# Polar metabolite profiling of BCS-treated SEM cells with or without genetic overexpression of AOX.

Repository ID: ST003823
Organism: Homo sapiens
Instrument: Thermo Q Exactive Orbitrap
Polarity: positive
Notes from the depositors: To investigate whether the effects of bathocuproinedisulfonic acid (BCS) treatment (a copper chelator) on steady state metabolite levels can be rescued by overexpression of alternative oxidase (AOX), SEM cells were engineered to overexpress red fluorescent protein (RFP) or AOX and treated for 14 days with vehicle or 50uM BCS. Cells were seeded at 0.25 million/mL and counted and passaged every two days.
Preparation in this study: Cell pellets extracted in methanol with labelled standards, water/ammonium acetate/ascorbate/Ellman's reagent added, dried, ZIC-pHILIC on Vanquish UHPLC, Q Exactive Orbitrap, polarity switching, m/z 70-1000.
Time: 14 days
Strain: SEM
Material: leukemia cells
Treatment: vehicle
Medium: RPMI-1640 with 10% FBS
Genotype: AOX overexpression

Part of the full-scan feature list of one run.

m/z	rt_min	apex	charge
774.627	1.88	1.7e6	1
704.516	1.88	1.6e6	1
149.052	1.88	1.5e6	-
772.611	1.88	1.4e6	1
352.158	1.88	1.3e6	-
453.366	1.88	9.7e5	1
406.997	1.88	7.2e5	-
421.315	1.88	7.1e5	1
352.319	1.88	6.9e5	-
425.008	1.88	6.9e5	-
360.178	1.91	1.5e7	1
77.038	1.91	2.8e6	-
373.173	1.91	1.9e6	1
388.210	1.91	1.1e6	1
692.551	1.91	7.5e5	-
321.240	1.91	7.4e5	-
84.507	1.91	7.2e5	-
149.059	1.93	3.1e8	1
315.121	1.93	1.3e8	1
332.147	1.93	9.7e7	1
105.033	1.93	1.5e7	1
118.065	1.93	8.2e6	1
311.184	1.93	5.1e6	1
376.173	1.93	1.1e6	1
329.003	1.93	9.9e5	-
171.137	1.93	9.6e5	-
327.006	1.93	9.2e5	-
703.567	1.95	1.8e7	1
701.550	1.95	1.8e6	1
862.616	1.95	1.5e6	1
205.158	1.95	8.8e5	-
675.534	1.95	8.8e5	1
78.174	1.95	8.5e5	-
293.195	1.95	6.7e5	-
218.138	1.98	1.7e6	-
813.675	1.98	1.4e6	1
337.102	1.98	1.3e6	1
731.599	1.98	7.3e5	-
501.113	1.98	6.4e5	-
239.127	2.00	6.3e6	1
